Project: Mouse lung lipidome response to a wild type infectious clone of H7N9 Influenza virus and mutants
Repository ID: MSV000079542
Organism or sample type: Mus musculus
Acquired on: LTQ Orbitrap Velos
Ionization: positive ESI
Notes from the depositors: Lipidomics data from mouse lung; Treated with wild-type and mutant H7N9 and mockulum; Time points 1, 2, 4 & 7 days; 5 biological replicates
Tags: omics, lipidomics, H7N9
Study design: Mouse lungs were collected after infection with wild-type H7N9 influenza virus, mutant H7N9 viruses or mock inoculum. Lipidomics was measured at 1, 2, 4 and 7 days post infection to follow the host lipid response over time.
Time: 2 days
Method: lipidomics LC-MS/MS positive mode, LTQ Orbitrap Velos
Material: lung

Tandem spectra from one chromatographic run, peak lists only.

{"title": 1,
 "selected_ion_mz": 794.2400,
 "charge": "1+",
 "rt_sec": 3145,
 "msms": [[124.9996,23],[184.0735,999],[185.0768,107],[186.0787,20],[237.0800,28],[238.0817,22],[355.0737,28],[357.0701,36],[361.0242,27],[363.0251,17]]}

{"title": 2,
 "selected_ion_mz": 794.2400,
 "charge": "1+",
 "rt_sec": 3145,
 "msms": [[184.1169,187],[431.1689,149],[433.1392,115],[505.1458,314],[506.1364,183],[507.1575,246],[652.6002,164],[653.7188,200],[745.0985,999],[759.1633,313]]}

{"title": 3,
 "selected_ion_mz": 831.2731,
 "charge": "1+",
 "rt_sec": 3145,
 "msms": [[91.0546,37],[95.0856,44],[124.9999,47],[146.9819,999],[184.0733,678],[339.2895,78],[489.2367,42],[625.5150,69],[647.5004,293],[648.5044,142]]}

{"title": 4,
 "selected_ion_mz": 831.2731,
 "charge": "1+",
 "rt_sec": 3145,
 "msms": [[184.0201,20],[647.5594,154],[648.5389,78],[770.7118,25],[771.5950,999],[772.5377,461],[812.5930,21],[813.5822,17]]}

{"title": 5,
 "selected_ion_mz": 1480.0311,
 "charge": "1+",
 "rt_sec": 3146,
 "msms": [[720.5916,272],[721.5463,653],[722.6423,681],[732.6719,257],[740.5181,254],[748.6387,441],[758.6096,728],[759.5845,999],[760.6985,410],[774.6749,269]]}

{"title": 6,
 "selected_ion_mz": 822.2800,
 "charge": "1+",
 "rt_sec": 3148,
 "msms": [[183.9741,903],[505.0893,395],[506.0974,323],[507.1482,476],[637.5763,208],[745.2194,503],[759.0743,348],[762.5090,999],[763.4956,685],[804.6268,483]]}

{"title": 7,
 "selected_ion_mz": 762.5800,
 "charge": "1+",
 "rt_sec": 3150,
 "msms": [[120.9664,170],[125.0001,61],[164.0085,140],[184.0735,999],[185.0773,310],[186.0779,330],[187.0814,78],[313.2744,69],[599.5043,42],[621.4858,156]]}

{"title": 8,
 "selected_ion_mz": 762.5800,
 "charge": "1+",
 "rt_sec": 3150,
 "msms": [[184.0065,422],[185.0137,167],[186.0047,151],[187.0185,30],[621.5084,999],[639.5234,67],[703.6034,26],[719.5070,985],[720.1907,36],[744.6213,27]]}

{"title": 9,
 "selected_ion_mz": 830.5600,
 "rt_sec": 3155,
 "msms": [[647.5380,165],[648.5460,18],[771.5377,999],[772.5333,108],[812.6495,15]]}

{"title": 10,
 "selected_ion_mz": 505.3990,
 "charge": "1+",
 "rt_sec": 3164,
 "msms": [[184.1262,232],[281.0803,264],[283.0936,384],[417.1422,286],[446.3956,218],[447.3516,267],[459.6769,208],[460.3680,677],[487.4669,999],[488.3030,287]]}

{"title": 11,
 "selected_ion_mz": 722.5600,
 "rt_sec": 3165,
 "msms": [[125.0000,13],[146.9820,33],[184.0735,999],[185.0772,240],[186.0779,108],[361.2743,11],[576.5071,13],[598.4893,33],[722.5609,27]]}

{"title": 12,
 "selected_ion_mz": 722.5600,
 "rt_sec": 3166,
 "msms": [[184.0321,999],[184.9974,312],[186.0047,116],[359.2686,80],[361.3906,41],[362.2547,567],[364.2679,222],[597.6050,32],[598.5430,395],[704.5160,146]]}

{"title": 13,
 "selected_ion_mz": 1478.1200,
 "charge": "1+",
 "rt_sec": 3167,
 "msms": [[720.5797,872],[721.5115,20],[734.5739,127],[758.6156,999],[759.2761,34],[772.6786,143],[843.7743,17],[903.6918,36],[941.6875,46],[1419.1858,60]]}

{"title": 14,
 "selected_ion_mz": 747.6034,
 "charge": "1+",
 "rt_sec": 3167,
 "msms": [[184.0458,999],[185.0597,19],[362.2413,15],[364.2920,12],[564.5588,30],[606.5238,22],[623.4918,45],[649.5990,21],[688.5227,128],[729.6520,231]]}

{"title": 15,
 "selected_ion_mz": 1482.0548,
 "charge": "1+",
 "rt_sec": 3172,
 "msms": [[124.9996,57],[184.0734,999],[185.0772,204],[186.0776,130],[318.6822,25],[676.5377,25],[1155.5159,25],[1263.0466,32],[1298.3723,56],[1342.6014,24]]}

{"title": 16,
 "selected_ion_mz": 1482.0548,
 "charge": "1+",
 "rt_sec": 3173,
 "msms": [[720.6855,293],[721.6464,555],[722.6461,999],[723.6562,739],[758.8727,356],[759.6913,525],[760.6834,845],[761.7119,825],[762.7289,339],[766.8461,321]]}

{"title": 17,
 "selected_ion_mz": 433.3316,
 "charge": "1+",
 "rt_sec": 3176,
 "msms": [[85.0835,298],[127.0681,587],[141.0294,648],[275.2154,888],[289.0743,999],[293.1046,304],[307.2403,231],[321.0154,463],[322.9293,369],[345.0330,232]]}

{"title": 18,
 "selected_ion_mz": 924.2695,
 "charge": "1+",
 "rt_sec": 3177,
 "msms": [[281.1819,40],[341.1266,80],[355.1293,188],[371.1530,90],[429.1399,363],[445.1725,143],[503.1224,43],[593.5400,39],[651.0681,47],[889.2051,999]]}

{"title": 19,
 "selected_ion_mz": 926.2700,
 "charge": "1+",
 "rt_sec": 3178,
 "msms": [[355.1298,129],[371.1971,115],[429.2615,394],[430.1985,92],[431.2310,222],[445.2976,115],[447.1556,88],[505.2880,88],[890.6998,304],[891.3248,999]]}

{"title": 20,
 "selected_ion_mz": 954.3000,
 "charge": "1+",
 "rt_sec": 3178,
 "msms": [[341.0512,294],[355.0833,559],[356.0997,379],[357.0646,415],[371.2140,296],[429.0845,816],[430.1010,645],[431.0489,443],[445.1729,340],[891.1759,999]]}

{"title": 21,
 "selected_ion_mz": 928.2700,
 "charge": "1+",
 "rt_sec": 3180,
 "msms": [[285.0531,72],[371.1992,117],[373.1885,109],[430.3040,160],[431.2050,258],[432.1120,134],[448.1799,93],[700.8135,74],[891.4916,138],[893.0577,999]]}

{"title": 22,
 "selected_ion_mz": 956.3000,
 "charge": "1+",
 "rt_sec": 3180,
 "msms": [[355.1460,273],[372.2370,381],[373.1413,268],[430.1194,499],[431.1739,999],[432.0948,695],[445.1468,476],[447.1243,329],[892.7368,596],[893.5090,418]]}

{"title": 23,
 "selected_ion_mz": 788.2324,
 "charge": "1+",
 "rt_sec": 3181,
 "msms": [[120.9664,138],[125.0001,34],[164.0084,212],[184.0734,999],[185.0771,205],[186.0779,151],[339.2902,50],[625.5192,117],[647.5009,490],[745.4798,53]]}

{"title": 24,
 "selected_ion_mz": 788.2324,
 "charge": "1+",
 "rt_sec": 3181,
 "msms": [[184.0500,223],[185.0705,63],[355.0616,103],[371.0995,144],[445.1181,79],[603.6040,392],[647.5621,968],[665.6218,75],[745.5537,999],[770.6949,89]]}

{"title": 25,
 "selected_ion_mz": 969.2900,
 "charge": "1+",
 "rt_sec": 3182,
 "msms": [[264.1321,487],[281.1794,898],[434.2769,258],[629.3348,430],[809.5095,446],[927.8550,640],[933.7179,506],[941.8929,497],[951.9790,999],[953.3873,723]]}

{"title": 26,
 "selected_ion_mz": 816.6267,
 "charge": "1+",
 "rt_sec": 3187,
 "msms": [[184.0730,85],[629.5850,32],[630.6710,51],[631.6539,651],[675.6200,999],[676.3013,52],[757.6384,30],[758.6774,246],[773.7306,27],[798.6660,130]]}

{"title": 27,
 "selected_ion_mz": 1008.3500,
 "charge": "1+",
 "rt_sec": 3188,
 "msms": [[635.0870,372],[692.4343,336],[826.2581,267],[856.6708,233],[946.4177,495],[949.6888,667],[963.5232,428],[990.2065,270],[991.0001,999],[991.7483,219]]}

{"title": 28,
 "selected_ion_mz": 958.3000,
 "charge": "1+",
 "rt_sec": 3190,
 "msms": [[357.0841,406],[358.0742,442],[358.9558,447],[431.1255,879],[432.1242,470],[433.1401,789],[434.1893,258],[894.3931,242],[895.2848,999],[940.6824,245]]}

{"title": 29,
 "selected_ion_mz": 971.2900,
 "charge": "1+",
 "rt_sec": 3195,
 "msms": [[792.5316,329],[866.2003,317],[886.0077,254],[912.6476,247],[927.5898,380],[941.6143,475],[953.5979,796],[954.3448,491],[955.3201,999],[956.2125,298]]}

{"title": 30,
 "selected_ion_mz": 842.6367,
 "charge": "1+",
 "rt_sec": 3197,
 "msms": [[104.1079,28],[124.9994,27],[146.9825,30],[184.0733,999],[207.0528,292],[220.1495,24],[305.9814,114],[637.5301,30],[657.5760,54],[659.5052,100]]}

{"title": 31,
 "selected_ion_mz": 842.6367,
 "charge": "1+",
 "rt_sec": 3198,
 "msms": [[184.0290,72],[305.9823,40],[655.6601,113],[656.5914,125],[657.6057,999],[701.6255,282],[782.8291,65],[783.6116,271],[784.5481,80],[824.6392,133]]}

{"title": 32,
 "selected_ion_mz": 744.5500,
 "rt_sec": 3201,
 "msms": [[184.0103,76],[575.5547,105],[601.6095,90],[602.6465,140],[603.5649,999],[604.2788,57],[684.5347,33],[685.5173,59],[726.7563,13]]}

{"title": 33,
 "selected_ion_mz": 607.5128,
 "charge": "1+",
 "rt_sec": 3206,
 "msms": [[261.2752,36],[265.2876,39],[267.1740,62],[279.2111,999],[309.2454,40],[495.3460,57],[551.3397,590],[571.6069,38],[589.5389,187],[590.5927,92]]}

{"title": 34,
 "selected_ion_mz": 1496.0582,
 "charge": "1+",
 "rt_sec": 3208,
 "msms": [[706.6220,536],[720.5924,127],[722.7920,39],[738.6223,38],[748.6499,72],[790.6907,999],[791.5268,35],[804.7188,70],[973.7944,56],[1135.9197,37]]}

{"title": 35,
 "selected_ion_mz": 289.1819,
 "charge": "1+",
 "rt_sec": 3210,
 "msms": [[106.1102,503],[123.1343,104],[149.1734,107],[189.1536,114],[201.2120,150],[229.1176,250],[232.0409,157],[244.1506,192],[271.2278,999],[272.1764,281]]}

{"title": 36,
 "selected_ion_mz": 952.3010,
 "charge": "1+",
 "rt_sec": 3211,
 "msms": [[267.0674,87],[281.1628,184],[341.1445,115],[355.0615,579],[371.1772,180],[429.1562,999],[445.3247,135],[651.0744,136],[667.2702,67],[889.2477,365]]}

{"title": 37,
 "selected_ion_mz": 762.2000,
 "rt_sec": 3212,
 "msms": [[184.0732,999],[185.0770,286],[186.0777,218],[223.0634,56],[281.0520,35],[299.0614,37],[355.0700,112],[356.0710,56],[357.0681,98],[621.4861,40]]}

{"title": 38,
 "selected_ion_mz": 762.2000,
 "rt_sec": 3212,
 "msms": [[184.0232,796],[185.0408,286],[186.0493,237],[355.0954,789],[356.0793,482],[357.0908,720],[371.0995,899],[372.1276,591],[373.1090,999],[621.6199,202]]}

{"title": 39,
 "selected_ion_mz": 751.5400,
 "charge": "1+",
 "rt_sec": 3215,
 "msms": [[364.2968,533],[365.3007,999],[366.2825,881],[367.2640,351],[385.3058,112],[386.3011,355],[387.3093,413],[388.3163,265],[580.5590,40],[733.6047,408]]}

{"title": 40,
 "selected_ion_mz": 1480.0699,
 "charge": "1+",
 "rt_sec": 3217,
 "msms": [[720.6345,411],[721.6385,862],[722.6697,420],[733.7281,225],[734.7332,225],[746.6249,369],[748.7300,263],[758.6406,455],[759.6599,999],[760.6721,494]]}

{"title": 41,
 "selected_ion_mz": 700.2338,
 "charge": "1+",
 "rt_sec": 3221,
 "msms": [[222.9478,168],[281.0409,64],[297.1243,65],[354.9752,483],[371.0638,919],[429.1050,239],[445.0914,999],[519.2137,126],[559.4983,129],[682.5778,193]]}

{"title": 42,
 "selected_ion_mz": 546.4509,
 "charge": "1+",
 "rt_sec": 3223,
 "msms": [[447.3380,551],[483.3339,77],[486.5413,30],[487.3495,31],[488.4627,38],[501.4764,64],[510.7275,29],[528.5007,350],[529.7682,999],[530.5315,30]]}

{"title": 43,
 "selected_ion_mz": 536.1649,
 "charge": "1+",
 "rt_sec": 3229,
 "msms": [[149.0451,607],[167.0556,127],[221.0846,124],[223.0638,111],[281.0516,785],[299.0622,999],[341.0184,102],[344.9769,283],[359.0292,160],[415.0374,409]]}

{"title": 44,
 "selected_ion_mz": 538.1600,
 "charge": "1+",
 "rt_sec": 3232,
 "msms": [[149.0450,931],[151.0417,240],[281.0516,658],[282.0520,307],[283.0487,784],[299.0621,867],[300.0628,420],[301.0593,999],[346.9748,300],[417.0354,799]]}

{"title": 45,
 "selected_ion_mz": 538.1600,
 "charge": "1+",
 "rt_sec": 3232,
 "msms": [[281.0325,87],[282.0341,46],[282.9987,121],[504.2119,25],[505.1362,374],[505.9442,17],[520.1033,34],[521.1157,999],[521.8031,41]]}

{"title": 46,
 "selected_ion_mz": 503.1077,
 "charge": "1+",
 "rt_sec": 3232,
 "msms": [[149.0449,999],[167.0555,195],[221.0841,190],[281.0513,557],[299.0620,700],[326.9661,132],[341.0184,137],[344.9765,432],[359.0288,192],[415.0368,360]]}

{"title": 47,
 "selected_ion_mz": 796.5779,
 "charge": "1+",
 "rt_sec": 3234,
 "msms": [[184.0118,358],[412.2687,60],[487.1844,18],[505.2300,33],[655.5518,215],[673.5612,95],[737.5104,36],[753.5029,999],[754.5515,23],[778.5741,17]]}

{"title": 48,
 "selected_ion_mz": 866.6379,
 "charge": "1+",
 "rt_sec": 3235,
 "msms": [[184.0605,36],[681.6880,999],[714.2173,31],[781.6588,41],[782.6412,37],[803.8893,48],[806.6548,80],[807.5778,119],[808.6343,129],[848.5756,219]]}

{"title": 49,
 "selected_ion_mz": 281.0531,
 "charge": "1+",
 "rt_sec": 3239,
 "msms": [[207.1875,70],[221.0954,143],[223.1858,57],[235.1485,132],[239.1441,74],[245.1265,152],[246.1071,61],[263.1639,999],[264.1116,70],[265.0534,110]]}

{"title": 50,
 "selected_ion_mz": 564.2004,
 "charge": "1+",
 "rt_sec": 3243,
 "msms": [[184.0720,159],[251.2144,122],[346.2233,175],[423.3330,122],[475.9700,316],[503.2580,193],[519.1305,877],[545.4360,306],[546.5015,999],[547.3903,644]]}

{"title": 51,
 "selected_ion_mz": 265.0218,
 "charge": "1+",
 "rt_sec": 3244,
 "msms": [[149.1901,65],[177.1938,50],[205.1804,132],[209.1834,53],[219.2477,91],[223.1402,79],[229.2056,104],[246.2565,108],[247.1992,999],[248.2089,54]]}

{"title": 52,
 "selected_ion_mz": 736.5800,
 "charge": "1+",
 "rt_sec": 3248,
 "msms": [[183.9948,999],[184.9985,309],[186.0211,124],[497.4426,14],[498.4441,13]]}

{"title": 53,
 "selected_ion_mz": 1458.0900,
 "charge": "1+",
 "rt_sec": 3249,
 "msms": [[691.9576,108],[692.6729,999],[721.6870,116],[735.7399,140],[736.7075,86],[738.6678,138],[742.5809,177],[766.6719,779],[780.7084,164],[1440.2579,83]]}

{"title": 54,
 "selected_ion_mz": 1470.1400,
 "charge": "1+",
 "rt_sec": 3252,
 "msms": [[734.6110,635],[735.6064,999],[736.5872,545],[748.6034,76],[749.5952,148],[750.6311,81],[917.6624,20],[918.6530,64],[919.7434,42],[1411.1594,55]]}

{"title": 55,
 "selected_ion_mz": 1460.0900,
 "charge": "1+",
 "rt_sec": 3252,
 "msms": [[692.6758,999],[693.7388,429],[718.6613,204],[726.7169,181],[754.4521,316],[767.7100,374],[768.7051,623],[784.6315,453],[909.6526,557],[1442.2975,192]]}

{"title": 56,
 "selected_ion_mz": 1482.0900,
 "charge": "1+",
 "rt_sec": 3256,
 "msms": [[734.6233,773],[735.6393,999],[736.6384,473],[746.6102,398],[747.6448,939],[748.6090,878],[749.7261,133],[761.6558,100],[762.5936,128],[766.6559,128]]}

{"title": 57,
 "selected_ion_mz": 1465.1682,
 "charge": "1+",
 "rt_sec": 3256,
 "msms": [[713.6698,22],[731.6360,605],[732.6694,14],[734.6042,684],[735.5793,15],[745.6818,34],[748.6267,88],[837.7834,14],[914.7676,21],[917.6713,999]]}

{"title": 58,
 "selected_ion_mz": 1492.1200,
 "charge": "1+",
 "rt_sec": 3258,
 "msms": [[698.5958,34],[734.6069,769],[748.6289,117],[756.6049,103],[757.6166,202],[758.6136,999],[772.6287,126],[917.6189,56],[941.6993,56],[1433.2090,47]]}

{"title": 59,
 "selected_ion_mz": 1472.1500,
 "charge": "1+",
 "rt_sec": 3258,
 "msms": [[98.9842,16],[124.9998,46],[184.0733,999],[185.0770,213],[186.0777,113],[187.0813,11],[198.0888,15],[735.5727,11],[736.5761,18],[737.5819,12]]}

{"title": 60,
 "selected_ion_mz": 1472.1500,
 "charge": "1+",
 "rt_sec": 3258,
 "msms": [[734.6511,243],[735.6761,753],[736.6414,999],[737.6445,769],[738.6146,276],[749.6532,108],[750.7134,174],[751.6982,116],[920.7488,54],[1413.2113,71]]}

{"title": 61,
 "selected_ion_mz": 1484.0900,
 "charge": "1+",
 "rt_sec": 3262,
 "msms": [[718.6450,135],[734.5853,999],[735.7021,323],[736.7691,295],[737.6493,135],[748.6874,452],[749.6521,499],[750.6915,992],[766.6312,100],[1425.2572,103]]}

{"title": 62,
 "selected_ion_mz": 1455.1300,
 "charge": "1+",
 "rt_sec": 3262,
 "msms": [[718.6357,162],[719.6077,251],[720.5775,999],[721.6254,879],[734.7157,816],[735.7228,940],[736.6741,272],[737.6503,166],[749.6847,303],[1396.1664,257]]}

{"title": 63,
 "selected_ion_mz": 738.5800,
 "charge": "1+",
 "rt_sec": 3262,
 "msms": [[98.9842,15],[104.1072,14],[124.9999,81],[126.0029,12],[127.0042,34],[184.0734,999],[185.0771,441],[186.0778,473],[187.0812,117],[188.0821,21]]}

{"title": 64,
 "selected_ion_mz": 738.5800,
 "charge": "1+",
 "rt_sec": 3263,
 "msms": [[184.0041,999],[185.0042,533],[186.0119,580],[187.0033,149],[187.9408,32],[498.4830,16],[499.4124,17],[500.4265,20],[597.5051,14],[679.5112,179]]}

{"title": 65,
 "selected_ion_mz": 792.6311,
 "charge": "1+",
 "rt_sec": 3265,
 "msms": [[184.0309,935],[526.4070,34],[552.4150,55],[607.7078,36],[651.6013,999],[652.4838,31],[732.6167,33],[733.6086,47],[734.6235,596],[774.6554,33]]}

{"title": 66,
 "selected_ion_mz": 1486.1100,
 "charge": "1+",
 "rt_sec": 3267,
 "msms": [[184.0732,999],[185.0764,115],[478.4076,53],[484.1352,44],[551.1355,45],[734.5433,44],[1010.8289,48],[1044.3163,58],[1158.6952,121],[1297.9658,153]]}

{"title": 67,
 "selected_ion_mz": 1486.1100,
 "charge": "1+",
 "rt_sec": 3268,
 "msms": [[718.7186,230],[734.7120,519],[735.7375,999],[736.7228,422],[750.7439,604],[751.7081,584],[752.6051,432],[768.7777,610],[1119.1144,337],[1119.8519,221]]}

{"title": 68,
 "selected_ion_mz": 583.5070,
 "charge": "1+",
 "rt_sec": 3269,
 "msms": [[203.1887,80],[267.2741,60],[269.2257,208],[277.2968,65],[279.2305,999],[285.2775,161],[491.4783,148],[509.5536,96],[547.6428,86],[565.5375,391]]}

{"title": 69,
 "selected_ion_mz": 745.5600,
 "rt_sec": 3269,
 "msms": [[124.9995,14],[184.0733,999],[185.0771,143],[186.0772,25],[478.3300,11],[562.4822,118],[686.4752,43]]}

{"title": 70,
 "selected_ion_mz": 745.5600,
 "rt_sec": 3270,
 "msms": [[183.9960,939],[184.9745,210],[185.9648,42],[478.3621,71],[562.5775,191],[604.6465,119],[621.4648,29],[686.4877,999],[703.5640,28],[727.6803,59]]}

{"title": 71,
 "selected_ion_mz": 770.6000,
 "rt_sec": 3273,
 "msms": [[184.0219,999],[185.0042,252],[186.0262,102],[386.2857,10],[587.6263,20],[629.5486,87],[647.6271,18],[711.5604,91],[727.5229,198],[752.7179,11]]}

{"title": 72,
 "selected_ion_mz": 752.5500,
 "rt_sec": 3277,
 "msms": [[362.2955,288],[364.2831,723],[365.2722,940],[366.2825,481],[388.3571,484],[389.3312,281],[390.3643,699],[391.2883,999],[392.3020,634],[734.6084,947]]}

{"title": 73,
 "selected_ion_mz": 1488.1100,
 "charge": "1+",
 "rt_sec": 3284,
 "msms": [[571.5116,101],[697.7544,99],[748.7119,177],[753.8550,403],[754.6769,839],[756.5796,750],[757.5165,153],[1120.7645,993],[1121.5553,999],[1213.7908,74]]}

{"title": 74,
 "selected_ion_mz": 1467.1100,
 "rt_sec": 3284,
 "msms": [[732.6332,999],[733.6135,965],[734.6389,989],[735.6295,952],[746.6405,183],[747.6409,155],[748.6908,156],[749.6259,156],[918.7236,204],[1408.1500,183]]}

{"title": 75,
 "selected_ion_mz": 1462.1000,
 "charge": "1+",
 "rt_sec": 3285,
 "msms": [[720.5990,104],[725.8692,162],[728.6549,999],[731.7267,249],[734.7147,92],[756.7458,359],[758.7004,105],[914.7433,117],[941.6285,137],[1021.9509,116]]}

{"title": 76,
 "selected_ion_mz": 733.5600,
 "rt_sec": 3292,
 "msms": [[184.0443,999],[185.1095,193],[291.2915,18],[428.2527,16],[469.6884,31],[497.2960,30],[638.5239,17],[716.9568,25]]}

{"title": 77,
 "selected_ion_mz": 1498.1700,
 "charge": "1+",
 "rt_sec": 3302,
 "msms": [[734.6547,273],[735.6664,694],[736.6548,937],[737.6378,641],[738.6356,200],[760.7036,215],[761.7010,676],[762.6932,999],[763.6693,779],[764.6594,220]]}

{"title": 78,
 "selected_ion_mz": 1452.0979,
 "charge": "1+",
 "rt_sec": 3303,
 "msms": [[692.5436,105],[717.5833,59],[718.6282,999],[732.6461,131],[734.6146,569],[735.6270,68],[736.6733,62],[748.6600,146],[760.6831,80],[917.7146,66]]}

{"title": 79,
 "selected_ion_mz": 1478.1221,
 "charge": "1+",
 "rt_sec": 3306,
 "msms": [[718.6659,130],[734.6254,463],[735.6948,42],[742.6644,29],[743.7556,28],[744.6633,999],[748.5913,112],[758.7357,106],[760.6483,74],[917.7686,80]]}

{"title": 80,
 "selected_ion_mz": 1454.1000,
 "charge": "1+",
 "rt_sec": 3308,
 "msms": [[718.6346,227],[719.5942,309],[720.6218,897],[733.7680,64],[734.6205,999],[735.6809,255],[736.7009,131],[748.6830,181],[760.7587,73],[1395.2770,92]]}

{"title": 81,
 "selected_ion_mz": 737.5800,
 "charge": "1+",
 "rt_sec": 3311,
 "msms": [[125.0000,36],[184.0734,999],[185.0771,350],[186.0778,273],[187.0811,35]]}

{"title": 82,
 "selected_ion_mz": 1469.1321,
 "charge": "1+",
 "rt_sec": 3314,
 "msms": [[734.6394,410],[735.6425,999],[736.6173,936],[737.6158,405],[749.6693,142],[750.6339,135],[751.6251,76],[918.7714,66],[919.7316,62],[1412.2548,73]]}

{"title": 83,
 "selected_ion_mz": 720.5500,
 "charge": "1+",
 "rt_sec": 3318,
 "msms": [[170.0069,11],[183.9911,118],[551.5219,261],[577.5820,88],[578.5759,135],[579.5150,999],[580.2197,40]]}

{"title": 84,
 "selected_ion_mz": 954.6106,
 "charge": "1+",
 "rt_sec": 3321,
 "msms": [[370.0812,280],[371.1455,218],[611.8381,432],[612.5980,246],[744.6768,203],[817.7837,252],[877.8270,238],[894.6019,425],[895.7478,310],[936.8685,999]]}

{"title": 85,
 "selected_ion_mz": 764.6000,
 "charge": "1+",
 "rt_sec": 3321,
 "msms": [[98.9844,11],[104.1071,10],[124.9998,40],[184.0733,999],[185.0770,354],[186.0777,399],[187.0812,84],[188.0818,14]]}

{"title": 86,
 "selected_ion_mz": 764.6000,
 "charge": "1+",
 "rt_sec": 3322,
 "msms": [[184.0375,999],[185.0126,492],[186.0199,526],[186.9959,112],[378.3234,30],[379.3950,46],[623.5348,123],[705.5731,126],[721.6179,34],[746.6127,52]]}

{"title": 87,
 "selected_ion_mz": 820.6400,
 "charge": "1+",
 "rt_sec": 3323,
 "msms": [[184.0395,924],[635.6693,59],[651.5940,487],[677.6251,64],[678.6384,109],[679.6057,999],[760.6266,74],[761.5736,161],[762.6287,322],[802.6071,145]]}

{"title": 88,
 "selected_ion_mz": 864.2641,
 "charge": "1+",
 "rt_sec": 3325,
 "msms": [[281.1074,132],[355.0519,999],[371.0584,202],[429.0965,245],[445.1237,182],[503.0902,352],[577.2532,195],[782.6277,242],[815.2091,947],[829.2496,267]]}

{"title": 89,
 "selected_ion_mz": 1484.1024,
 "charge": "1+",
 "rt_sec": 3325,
 "msms": [[734.7284,450],[735.7698,60],[737.5547,87],[748.8771,174],[749.7277,256],[750.6951,999],[778.6824,66],[780.7614,71],[782.7214,103],[1425.1948,131]]}

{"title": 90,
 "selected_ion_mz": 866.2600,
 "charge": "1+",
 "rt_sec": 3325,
 "msms": [[281.0465,97],[355.1166,458],[356.0792,249],[357.0776,370],[429.1167,117],[431.1600,123],[447.1566,133],[505.1471,204],[817.1074,999],[831.2263,296]]}

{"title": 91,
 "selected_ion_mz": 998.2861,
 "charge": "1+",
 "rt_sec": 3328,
 "msms": [[267.0989,68],[281.0837,205],[340.9696,108],[355.1136,430],[371.0834,249],[429.0253,573],[445.0484,123],[503.1103,516],[961.8730,90],[963.2013,999]]}

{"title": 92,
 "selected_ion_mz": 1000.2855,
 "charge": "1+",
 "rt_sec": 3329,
 "msms": [[355.0905,211],[372.1576,80],[372.9897,88],[429.0843,105],[430.1309,87],[431.1515,175],[447.0533,88],[503.2560,126],[505.1256,151],[965.1630,999]]}

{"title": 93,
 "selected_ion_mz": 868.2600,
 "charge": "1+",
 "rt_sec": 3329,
 "msms": [[355.1046,175],[356.1102,163],[357.0324,318],[358.0828,112],[431.1890,112],[447.1368,96],[505.1562,101],[581.2021,82],[819.1287,999],[833.2620,317]]}

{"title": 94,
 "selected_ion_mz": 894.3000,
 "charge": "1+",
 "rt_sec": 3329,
 "msms": [[355.1004,999],[356.0956,488],[357.1753,633],[503.2499,220],[505.1718,281],[579.0812,234],[709.8496,215],[816.3588,253],[817.2401,633],[831.2471,509]]}

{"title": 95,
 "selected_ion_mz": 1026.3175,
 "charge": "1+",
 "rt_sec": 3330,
 "msms": [[266.9809,124],[281.0693,391],[341.0023,279],[355.1000,697],[371.0809,408],[429.1021,999],[445.1058,268],[503.1190,729],[519.1471,113],[963.2510,489]]}

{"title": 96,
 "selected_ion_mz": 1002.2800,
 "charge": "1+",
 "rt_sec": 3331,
 "msms": [[357.1717,186],[429.1619,143],[430.1793,104],[431.1478,273],[432.3346,142],[504.1916,99],[505.1552,173],[505.9505,140],[966.2524,187],[967.2130,999]]}

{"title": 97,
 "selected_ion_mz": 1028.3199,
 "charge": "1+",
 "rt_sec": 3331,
 "msms": [[281.1042,637],[282.0919,466],[355.1474,783],[429.0839,687],[430.2255,619],[431.0935,983],[503.3936,314],[504.2322,419],[505.1960,624],[965.3579,999]]}

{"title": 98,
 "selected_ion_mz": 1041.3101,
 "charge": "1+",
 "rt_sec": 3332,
 "msms": [[369.3934,386],[414.1685,46],[448.6916,302],[473.4395,413],[651.5485,119],[683.5642,93],[729.2216,281],[776.5609,172],[867.9407,345],[1023.6392,999]]}

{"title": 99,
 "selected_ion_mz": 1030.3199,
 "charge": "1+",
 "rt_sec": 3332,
 "msms": [[269.2339,512],[355.1636,718],[356.0883,787],[373.2264,657],[431.1750,942],[503.1661,516],[505.1867,999],[506.1520,619],[966.4935,543],[967.2513,840]]}

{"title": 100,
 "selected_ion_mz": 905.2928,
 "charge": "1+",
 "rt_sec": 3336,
 "msms": [[478.2485,213],[774.8187,255],[775.6731,293],[776.7678,231],[841.6825,330],[842.5399,210],[845.5635,375],[860.4788,828],[886.8441,429],[887.8159,999]]}
